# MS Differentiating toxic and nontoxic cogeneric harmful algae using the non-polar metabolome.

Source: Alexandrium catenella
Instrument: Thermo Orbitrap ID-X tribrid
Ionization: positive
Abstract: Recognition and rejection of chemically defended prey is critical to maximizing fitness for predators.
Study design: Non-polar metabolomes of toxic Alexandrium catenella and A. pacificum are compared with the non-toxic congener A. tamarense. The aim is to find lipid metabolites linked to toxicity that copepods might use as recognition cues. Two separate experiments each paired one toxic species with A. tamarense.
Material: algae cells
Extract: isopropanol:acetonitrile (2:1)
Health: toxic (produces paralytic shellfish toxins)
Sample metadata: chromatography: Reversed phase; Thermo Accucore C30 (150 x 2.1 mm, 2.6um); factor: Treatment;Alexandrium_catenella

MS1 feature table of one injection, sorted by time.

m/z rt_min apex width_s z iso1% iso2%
822.713 9.43 3.9e5 4 1 75 -
864.838 9.44 1.2e6 3 1 59 17
880.870 9.44 1.1e6 3 1 55 24
894.885 9.44 9.3e5 3 1 73 22
1303.058 9.44 8.3e5 4 1 98 45
815.747 9.44 7.4e5 3 1 62 -
1329.073 9.44 5.7e5 3 1 75 39
1147.058 9.48 2.2e6 4 1 88 34
1081.935 9.48 2.1e6 4 1 69 28
1161.073 9.48 1.5e6 4 1 71 33
1126.995 9.48 1.1e6 4 1 81 24
937.820 9.48 9.1e5 4 1 68 -
1002.942 9.49 2.3e6 4 1 75 23
1050.964 9.49 2.2e6 3 1 75 20
1016.958 9.49 1.8e6 3 1 80 20
956.864 9.49 1.2e6 3 1 88 -
935.874 9.49 9.8e5 3 1 34 -
848.771 9.49 7.6e5 3 1 61 -
1821.679 9.49 7.0e5 3 1 115 91
894.755 9.49 5.8e5 4 - - -
832.812 9.49 5.1e5 3 1 58 22
868.739 9.49 4.7e5 4 - - -
984.887 9.49 4.6e5 5 - - -
896.771 9.49 4.4e5 4 1 51 -
1795.663 9.50 2.7e6 2 1 142 101
1107.950 9.50 1.4e6 4 1 65 27
1173.073 9.50 1.3e6 4 1 88 35
962.911 9.50 1.0e6 4 1 67 -
922.786 9.50 9.3e5 5 - - -
1187.089 9.50 8.5e5 4 1 84 39
1154.013 9.50 6.2e5 5 - - -
948.896 9.50 6.1e5 4 1 78 -
1800.619 9.50 5.5e5 2 1 114 83
607.566 9.50 4.9e5 2 - - -
938.854 9.51 4.6e5 4 1 90 -
806.796 9.51 8.2e5 4 1 59 19
1563.408 9.51 5.0e5 2 - - -
173.448 9.51 4.0e5 4 - - -
371.316 9.52 2.0e6 30 1 28 -
982.880 9.52 1.7e6 6 1 60 -
